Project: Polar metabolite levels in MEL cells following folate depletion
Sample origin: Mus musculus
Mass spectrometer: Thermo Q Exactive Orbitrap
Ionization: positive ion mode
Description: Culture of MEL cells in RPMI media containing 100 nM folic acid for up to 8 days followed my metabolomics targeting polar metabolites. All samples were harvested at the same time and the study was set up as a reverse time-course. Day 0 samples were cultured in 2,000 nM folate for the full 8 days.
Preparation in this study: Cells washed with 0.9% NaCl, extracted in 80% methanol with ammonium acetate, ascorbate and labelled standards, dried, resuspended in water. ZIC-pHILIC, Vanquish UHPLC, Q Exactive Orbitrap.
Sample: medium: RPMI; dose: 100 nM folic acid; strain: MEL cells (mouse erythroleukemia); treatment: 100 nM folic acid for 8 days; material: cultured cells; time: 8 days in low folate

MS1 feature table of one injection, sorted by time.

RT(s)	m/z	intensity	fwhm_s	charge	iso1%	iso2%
1151	750.301	2.9e5	14	2	48	-
1151	591.357	2.8e5	6	-	-	-
1151	823.796	2.8e5	10	-	-	-
1151	506.873	2.7e5	6	-	-	-
1151	747.829	2.6e5	16	-	-	-
1151	907.276	2.3e5	13	2	127	-
1151	930.728	1.8e5	7	-	-	-
1151	805.759	1.4e5	14	-	-	-
1151	79.646	1.1e5	14	-	-	-
1151	319.894	1.1e5	6	-	-	-
1151	542.822	1.0e5	4	-	-	-
1151	340.854	9.7e4	4	-	-	-
1151	291.640	8.3e4	4	-	-	-
1151	526.831	7.6e4	11	-	-	-
1153	466.855	7.0e5	18	-	-	-
1153	455.864	5.6e5	12	-	-	-
1153	128.915	5.0e5	27	-	-	-
1153	959.756	4.9e5	18	-	-	-
1153	866.760	4.5e5	21	-	-	-
1153	705.837	4.5e5	20	-	-	-
1153	633.348	3.4e5	13	-	-	-
1153	298.922	3.4e5	23	-	-	-
1153	877.746	2.9e5	10	-	-	-
1153	382.904	2.6e5	10	-	-	-
1153	896.285	2.5e5	14	-	-	-
1153	613.338	2.4e5	13	-	-	-
1153	862.810	2.2e5	17	-	-	-
1153	447.347	2.0e5	5	-	-	-
1153	371.881	1.9e5	17	-	-	-
1153	759.822	1.5e5	7	-	-	-
1153	234.822	1.5e5	27	-	-	-
1153	467.843	1.0e5	6	-	-	-
1153	463.873	1.0e5	6	-	-	-
1153	318.747	7.3e4	9	-	-	-
1153	329.891	7.2e4	3	-	-	-
1153	488.840	3.7e5	20	-	-	-
1153	340.860	2.5e5	27	-	-	-
1153	274.922	1.8e5	28	-	-	-
1154	499.827	5.7e5	21	-	-	-
1154	128.993	4.1e5	6	-	-	-
1154	413.859	3.9e5	21	-	-	-
1154	274.925	2.3e5	26	-	-	-
1154	128.963	2.2e5	10	-	-	-
1154	84.964	2.0e5	14	-	-	-
1154	572.819	2.0e5	7	-	-	-
1154	773.755	1.9e5	7	-	-	-
1154	976.665	1.9e5	17	-	-	-
1154	540.348	1.8e5	7	2	82	-
1154	423.879	1.5e5	10	-	-	-
1154	594.832	1.4e5	10	-	-	-
1154	378.905	1.3e5	13	-	-	-
1154	292.876	1.1e5	22	-	-	-
1154	688.302	1.0e5	6	-	-	-
1154	500.330	1.0e5	3	-	-	-
1154	518.365	9.9e4	13	-	-	-
1154	972.719	9.4e4	6	-	-	-
1154	274.885	8.4e4	6	-	-	-
1154	261.130	8.2e4	4	-	-	-
1154	436.857	6.8e4	6	-	-	-
1154	256.058	6.6e4	4	-	-	-
1154	332.868	6.9e4	4	-	-	-
1155	128.962	4.0e5	20	-	-	-
1155	615.813	3.3e5	27	-	-	-
1155	72.081	2.9e5	7	-	-	-
1155	212.032	2.5e5	40	-	-	-
1155	484.843	2.1e5	24	-	-	-
1155	358.880	2.1e5	26	-	-	-
1155	520.338	1.6e5	3	-	-	-
1155	250.949	1.5e5	5	-	-	-
1155	834.285	1.5e5	6	-	-	-
1155	718.832	1.4e5	10	-	-	-
1155	356.913	1.2e5	6	-	-	-
1155	360.922	7.8e4	14	-	-	-
1157	517.864	5.6e5	20	-	-	-
1157	549.868	3.1e5	4	-	-	-
1157	381.903	2.9e5	28	-	-	-
1157	444.850	2.4e5	9	-	-	-
1157	979.764	1.7e5	7	-	-	-
1157	938.278	9.6e4	6	-	-	-
1157	239.139	9.5e4	6	-	-	-
1157	442.875	7.1e4	21	-	-	-
1157	234.799	6.4e4	9	-	-	-
1157	334.865	6.4e4	4	-	-	-
1158	253.931	1.5e5	7	-	-	-
1158	529.357	1.4e5	3	-	-	-
1158	398.872	1.3e5	43	-	-	-
1158	560.357	1.2e5	9	-	-	-
1158	254.932	1.1e5	3	-	-	-
1158	235.012	1.0e5	7	-	-	-
1158	433.882	7.0e4	4	-	-	-
1158	251.944	6.6e4	11	-	-	-
1158	440.829	5.9e4	4	-	-	-
1158	414.269	5.3e4	28	-	-	-
1160	213.939	1.1e5	6	-	-	-
1160	360.890	9.4e4	2	-	-	-
1160	329.890	9.0e4	6	-	-	-
1160	422.870	5.5e4	6	-	-	-
1161	292.908	2.1e5	45	-	-	-
1161	286.928	1.6e5	31	-	-	-
1161	414.849	1.4e5	16	-	-	-
